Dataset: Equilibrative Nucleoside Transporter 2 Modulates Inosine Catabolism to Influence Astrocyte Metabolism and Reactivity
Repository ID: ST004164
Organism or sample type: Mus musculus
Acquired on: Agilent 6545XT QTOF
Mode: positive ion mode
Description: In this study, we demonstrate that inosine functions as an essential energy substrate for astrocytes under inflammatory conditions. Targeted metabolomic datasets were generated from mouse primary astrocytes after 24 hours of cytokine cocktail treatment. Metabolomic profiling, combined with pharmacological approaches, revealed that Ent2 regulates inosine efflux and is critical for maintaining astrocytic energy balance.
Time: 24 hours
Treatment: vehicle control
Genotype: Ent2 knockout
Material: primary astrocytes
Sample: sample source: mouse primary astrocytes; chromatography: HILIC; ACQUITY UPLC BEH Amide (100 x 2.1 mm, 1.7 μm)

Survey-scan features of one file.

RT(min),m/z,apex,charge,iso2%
8.62,826.684,3.9e2,3,-
8.64,902.021,8.1e2,-,-
8.64,130.159,3.2e2,-,-
8.64,304.899,2.9e2,-,-
8.65,901.928,6.8e2,-,-
8.65,421.328,2.4e2,-,-
8.66,156.961,2.9e2,-,-
8.66,708.947,4.7e2,-,-
8.67,113.108,7.7e2,-,-
8.67,155.070,3.0e2,-,-
8.69,901.747,3.4e2,-,-
8.70,992.020,7.7e2,-,-
8.70,991.819,4.0e2,-,-
8.70,375.098,3.6e2,-,-
8.71,116.071,3.8e2,-,-
8.71,763.558,4.7e2,-,-
8.71,763.249,4.2e2,-,-
8.71,84.045,3.7e2,-,-
8.72,250.987,3.8e2,-,-
8.72,122.096,3.2e2,-,-
8.73,708.876,4.1e2,-,-
8.74,79.054,2.8e2,-,-
8.74,165.054,2.3e2,-,-
8.75,992.422,3.1e2,-,-
8.75,112.076,2.7e2,-,-
8.75,85.066,2.5e2,-,-
8.76,205.035,3.1e2,-,-
8.78,139.075,3.4e2,-,-
8.78,153.091,2.9e2,-,-
8.80,129.102,2.9e2,-,-
8.81,901.836,6.3e2,-,-
8.81,130.159,3.5e2,-,-
8.82,320.872,2.4e2,-,-
8.84,55.054,2.8e2,-,-
8.85,100.075,3.8e2,-,-
8.85,156.961,3.4e2,-,-
8.87,763.402,5.6e2,-,-
8.88,992.219,7.2e2,-,-
8.88,375.098,2.8e2,-,-
8.91,902.110,5.7e2,-,-
8.91,261.191,2.8e2,-,-
8.91,902.293,4.9e2,-,-
8.91,421.328,2.5e2,-,-
8.91,111.044,2.4e2,-,-
8.92,174.160,5.9e2,-,-
8.93,992.121,6.0e2,-,-
8.93,304.898,3.8e2,-,-
8.93,903.923,2.5e2,-,-
8.94,826.935,5.7e2,-,-
8.94,902.382,3.6e2,-,-
8.95,826.770,4.3e2,-,-
8.95,991.819,3.9e2,-,-
8.96,827.016,3.7e2,-,-
8.96,109.064,3.5e2,-,-
8.99,511.199,4.3e2,-,-
8.99,153.138,3.5e2,-,-
8.99,153.091,3.0e2,-,-
9.00,707.261,5.9e2,-,-
9.00,992.422,2.6e2,-,-
9.01,902.295,3.3e2,-,-
9.01,263.145,9.9e2,-,-
9.02,177.094,3.1e2,-,-
9.03,275.208,9.9e2,-,-
9.03,763.478,4.2e2,-,-
9.03,137.097,3.2e2,-,-
9.03,155.069,2.7e2,-,-
9.04,111.080,4.7e2,-,-
9.04,73.085,3.8e2,-,-
9.04,763.324,2.8e2,-,-
9.04,152.070,2.5e2,-,-
9.05,127.075,3.3e2,-,-
9.05,138.952,2.8e2,-,-
9.06,400.648,6.5e2,-,-
9.06,55.054,3.9e2,-,-
9.06,128.070,3.4e2,-,-
9.07,901.749,3.0e2,-,-
9.08,130.159,3.3e2,-,-
9.11,85.910,9.8e2,-,-
9.11,375.097,4.2e2,-,-
9.11,107.086,3.8e2,-,-
9.15,109.076,4.2e2,-,-
9.16,153.091,3.6e2,-,-
9.17,55.054,3.1e2,-,-
9.18,138.951,3.7e2,-,-
9.20,902.108,4.2e2,-,-
9.20,902.203,3.6e2,-,-
9.21,100.075,3.2e2,-,-
9.22,250.987,3.2e2,-,-
9.22,153.138,2.6e2,-,-
9.23,113.109,2.9e2,-,-
9.23,421.328,2.7e2,-,-
9.25,137.096,3.0e2,-,-
9.26,184.073,4.8e2,-,-
9.26,139.075,3.5e2,-,-
9.26,551.327,4.2e2,-,-
9.27,902.020,3.4e2,-,-
9.28,109.064,4.9e2,-,-
9.29,252.163,1.2e3,-,-
9.29,128.070,2.9e2,-,-
9.30,55.054,3.2e2,-,-
9.31,901.928,4.0e2,-,-
9.31,331.235,2.8e2,-,-
9.32,1116.451,3.2e2,-,-
9.34,81.913,5.9e2,-,-
9.35,130.159,2.8e2,-,-
9.36,127.075,3.5e2,-,-
9.37,156.961,4.6e2,-,-
9.38,137.097,3.0e2,-,-
9.39,413.264,2.9e2,-,-
9.41,155.070,2.7e2,-,-
9.42,411.672,4.1e2,-,-
9.42,165.054,2.9e2,-,-
9.46,320.873,2.8e2,-,-
9.47,79.054,3.6e2,-,-
9.49,109.064,3.6e2,-,-
9.49,73.085,2.6e2,-,-
9.50,119.087,2.7e2,-,-
9.54,130.142,3.4e2,-,-
9.54,147.169,2.5e2,-,-
9.55,128.070,3.4e2,-,-
9.57,107.086,2.7e2,-,-
9.60,137.097,3.3e2,-,-
9.61,175.119,2.5e2,-,-
9.62,223.044,2.6e2,-,-
9.64,111.080,5.2e2,-,-
9.65,73.085,2.6e2,-,-
9.66,96.080,4.9e2,-,-
9.69,139.075,3.6e2,-,-
9.70,77.038,6.0e2,-,-
9.70,130.159,3.0e2,-,-
9.72,175.119,3.1e2,-,-
9.73,138.951,3.2e2,-,-
9.74,147.169,3.9e2,-,-
9.75,320.873,2.6e2,-,-
9.76,137.097,3.2e2,-,-
9.80,182.082,2.6e2,-,-
9.80,152.070,3.0e2,-,-
9.81,109.064,4.1e2,-,-
9.81,251.981,2.5e2,-,-
9.85,127.074,3.3e2,-,-
9.85,116.071,3.0e2,-,-
9.85,425.362,2.6e2,-,-
9.85,128.070,4.3e2,-,-
9.85,176.092,2.5e2,-,-
9.87,100.076,3.6e2,-,-
9.89,165.054,2.6e2,-,-
9.90,55.054,3.4e2,-,-
9.90,73.085,3.4e2,-,-
9.90,84.045,2.8e2,-,-
9.91,137.097,3.1e2,-,-
9.92,153.091,3.6e2,-,-
9.92,79.054,3.5e2,-,-
9.92,70.066,3.3e2,-,-
9.95,122.096,3.7e2,-,-
9.95,125.071,3.2e2,-,-
9.95,225.131,6.3e2,-,-
9.97,155.069,3.5e2,-,-
9.97,100.076,3.5e2,-,-
9.98,111.080,4.9e2,-,-
9.98,138.951,3.9e2,-,-
9.99,250.987,3.2e2,-,-
10.01,55.054,3.3e2,-,-
10.01,176.092,3.2e2,-,-
10.02,128.070,3.0e2,-,-
10.03,125.071,2.8e2,-,-
10.05,79.054,4.4e2,-,-
10.06,447.343,2.6e2,-,-
10.08,130.141,2.9e2,-,-
10.10,375.097,3.5e2,-,-
10.11,137.097,3.3e2,-,-
10.18,100.076,3.1e2,-,-
10.20,78.985,1.1e3,-,-
10.20,138.951,3.0e2,-,-
10.21,130.159,3.5e2,-,-
10.21,112.076,2.6e2,-,-
10.22,84.045,3.6e2,-,-
10.23,122.096,3.5e2,-,-
10.23,123.055,2.6e2,-,-
10.24,128.070,2.8e2,-,-
10.25,235.060,5.5e2,-,-
10.25,96.081,3.5e2,-,-
10.26,127.074,3.5e2,-,-
10.27,111.080,4.8e2,-,-
10.27,183.102,2.8e2,-,-
10.29,243.218,3.7e2,-,-
10.30,152.070,3.1e2,-,-
10.31,104.107,4.7e2,-,-
10.31,421.328,3.4e2,-,-
10.35,153.091,3.3e2,-,-
10.35,155.069,3.5e2,-,-
10.36,359.123,7.1e2,-,-
10.36,70.065,2.8e2,-,-
10.37,147.169,3.1e2,-,-
10.37,375.098,2.5e2,-,-
10.38,128.070,3.4e2,-,-
10.40,137.097,3.3e2,-,-
10.40,165.054,2.8e2,-,-
10.41,125.071,3.7e2,-,-
10.41,84.045,3.4e2,-,-
10.42,127.075,3.5e2,-,-
10.45,223.045,2.8e2,-,-
10.47,205.035,4.6e2,-,-
10.49,375.097,3.0e2,-,-
10.50,180.998,5.4e2,-,-
10.52,124.076,3.4e2,-,-
10.54,182.081,3.5e2,-,-
10.54,139.075,3.3e2,-,-
10.54,121.064,3.3e2,-,-
10.55,130.159,4.0e2,-,-
10.55,70.066,3.4e2,-,-
10.55,79.054,3.0e2,-,-
10.55,111.080,6.2e2,-,-
10.55,138.951,3.9e2,-,-
10.57,157.169,2.5e2,-,-
10.58,413.264,3.0e2,-,-
10.58,130.141,2.7e2,-,-
10.59,137.097,2.7e2,-,-
10.61,183.101,2.7e2,-,-
10.62,109.064,3.6e2,-,-
10.65,330.231,2.3e2,-,-
10.65,155.070,3.6e2,-,-
10.65,70.065,3.4e2,-,-
10.66,153.091,4.0e2,-,-
10.68,85.065,2.8e2,-,-
10.69,121.064,2.5e2,-,-
10.69,251.982,2.6e2,-,-
10.70,55.054,3.4e2,-,-
10.71,138.951,3.7e2,-,-
10.73,119.087,2.7e2,-,-
10.74,194.117,8.7e2,-,-
10.74,107.086,2.9e2,-,-
10.76,130.142,3.1e2,-,-
10.76,139.075,2.9e2,-,-
10.78,375.097,2.6e2,-,-
10.79,99.044,5.4e2,-,-
10.82,155.069,4.2e2,-,-
10.84,82.065,4.5e2,-,-
10.84,130.159,3.8e2,-,-
10.87,111.080,5.3e2,-,-
10.87,55.054,3.6e2,-,-
10.90,153.091,2.9e2,-,-
10.90,112.076,2.5e2,-,-
10.91,124.077,3.3e2,-,-
10.92,122.096,3.4e2,-,-
10.94,184.073,3.1e2,-,-
10.94,70.066,3.1e2,-,-
10.94,107.086,2.6e2,-,-
10.94,136.062,3.7e2,-,-
10.95,212.095,6.1e2,-,-
10.96,281.048,7.0e2,-,-
10.96,79.054,3.7e2,-,-
10.99,152.070,3.8e2,-,-
10.99,108.044,2.5e2,-,-
11.02,109.064,3.4e2,-,-
11.04,136.062,3.6e2,-,-
11.05,100.076,3.0e2,-,-
11.06,130.142,3.3e2,-,-
11.07,137.097,3.7e2,-,-
11.08,96.080,4.0e2,-,-
11.09,124.076,3.0e2,-,-
11.09,320.873,2.9e2,-,-
11.14,198.196,2.9e2,-,-
11.14,183.101,3.0e2,-,-
11.15,147.169,3.3e2,-,-
11.17,55.054,3.7e2,-,-
11.19,138.951,3.7e2,-,-
11.19,156.961,4.6e2,-,-
11.21,109.064,4.1e2,-,-
11.21,84.045,3.4e2,-,-
11.24,111.080,4.1e2,-,-
11.25,123.055,3.2e2,-,-
11.26,111.044,2.8e2,-,-
11.27,79.054,3.9e2,-,-
11.29,55.054,3.7e2,-,-
11.29,108.044,3.6e2,-,-
11.29,438.100,3.1e2,-,-
11.29,84.045,3.2e2,-,-
11.29,116.071,3.2e2,-,-
11.29,251.982,2.9e2,-,-
11.30,320.873,3.6e2,-,-
11.30,129.101,2.6e2,-,-
11.32,136.062,3.6e2,-,-
11.34,153.091,3.5e2,-,-
11.34,413.265,4.8e2,-,-
11.35,70.065,3.3e2,-,-
11.35,137.097,3.2e2,-,-
11.36,156.139,4.1e2,-,-
11.36,127.075,4.1e2,-,-
11.36,128.070,2.7e2,-,-
11.37,399.346,6.9e2,-,-
11.37,122.096,3.5e2,-,-
11.38,153.138,2.7e2,-,-
11.39,438.100,3.7e2,-,-
11.39,125.071,3.6e2,-,-
11.41,463.316,3.6e2,-,-
11.42,104.071,1.4e3,-,-
11.42,155.070,3.8e2,-,-
11.44,447.343,6.2e2,-,-
11.44,198.196,2.9e2,-,-
11.44,152.070,2.7e2,-,-
11.46,235.060,3.1e2,-,-
11.48,111.080,6.1e2,-,-
11.48,449.358,4.6e2,-,-
11.49,437.097,1.4e3,-,-
11.50,425.362,5.0e2,-,-
11.51,124.076,3.1e2,-,-
11.53,153.138,2.6e2,-,-
11.57,109.064,4.7e2,-,-
11.57,108.044,4.2e2,-,-
11.57,111.044,2.8e2,-,-
11.59,202.105,3.8e2,-,-
11.59,79.054,4.4e2,-,-
11.60,304.898,7.3e2,-,-
11.60,119.086,4.3e2,-,-
11.62,137.097,4.1e2,-,-
11.64,320.873,4.3e2,-,-
11.64,251.982,3.8e2,-,-
11.64,153.138,2.7e2,-,-
11.65,619.180,3.6e2,-,-
11.65,203.222,3.2e2,-,-
11.67,91.054,5.6e2,-,-
11.67,123.116,2.8e2,-,-
11.70,663.451,4.0e2,-,-
11.71,195.138,2.9e2,-,-
11.72,155.070,3.4e2,-,-
11.73,680.478,4.9e2,-,-
11.74,436.112,3.8e2,-,-
11.78,107.086,2.8e2,-,-
11.81,147.169,3.1e2,-,-
11.84,83.050,3.5e2,-,-
11.84,153.138,3.2e2,-,-
11.86,122.096,4.0e2,-,-
11.87,250.987,5.0e2,-,-
11.87,84.045,3.3e2,-,-
11.87,141.090,3.2e2,-,-
11.88,129.102,3.4e2,-,-
11.88,127.075,3.9e2,-,-
11.88,124.085,2.7e2,-,-
11.89,123.055,3.2e2,-,-
11.90,183.101,3.2e2,-,-
11.91,152.070,3.0e2,-,-
11.92,237.195,3.7e2,-,-
11.93,759.219,3.0e2,-,-
11.95,449.358,3.3e2,-,-
11.96,758.219,4.8e2,-,-
11.96,85.065,3.8e2,-,-
11.96,110.096,3.4e2,-,-
11.97,83.050,3.8e2,-,-
11.97,183.101,3.3e2,-,-
11.97,155.069,2.9e2,-,-
11.98,109.064,4.5e2,-,-
11.98,79.054,3.5e2,-,-
11.99,107.086,2.7e2,-,-
11.99,155.107,2.6e2,-,-
12.00,111.044,3.1e2,-,-
12.02,109.076,5.8e2,-,-
12.02,122.096,3.6e2,-,-
12.02,105.954,3.1e2,-,-
12.02,157.169,2.7e2,-,-
12.03,200.094,4.6e2,-,-
12.03,203.222,3.8e2,-,-
12.03,329.157,2.4e2,-,-
12.05,359.123,3.2e2,-,-
12.07,124.086,3.5e2,-,-
12.07,153.138,2.9e2,-,-
12.08,85.065,3.6e2,-,-
12.08,142.122,3.1e2,-,-
12.10,111.080,4.7e2,-,-
12.10,79.054,2.9e2,-,-
12.11,438.099,3.2e2,-,-
12.13,119.086,3.1e2,-,-
12.13,110.096,3.1e2,-,-
12.15,141.091,3.5e2,-,-
12.16,105.954,3.5e2,-,-
12.18,181.123,3.5e2,-,-
12.22,153.138,3.3e2,-,-
12.22,152.070,2.7e2,-,-
12.24,393.286,4.2e2,-,-
12.25,159.168,3.2e2,-,-
12.26,124.077,3.7e2,-,-
12.28,119.086,3.7e2,-,-
12.30,157.169,2.6e2,-,-
12.33,211.133,3.5e2,-,-
12.34,111.080,5.8e2,-,-
12.38,100.078,3.5e2,-,-
12.38,112.095,3.2e2,-,-
12.38,437.301,3.0e2,-,-
12.40,202.105,5.0e2,-,-
12.40,463.316,3.3e2,-,-
12.42,81.070,7.4e2,-,-
12.42,124.076,5.3e2,-,-
12.42,153.138,2.8e2,-,-
12.43,619.180,3.3e2,-,-
12.43,112.076,3.5e2,-,-
12.45,447.343,3.7e2,-,-
12.46,139.050,6.0e2,-,-
12.48,99.044,7.5e2,-,-
12.48,139.075,5.8e2,-,-
12.48,137.097,5.2e2,-,-
12.48,195.138,4.3e2,-,-
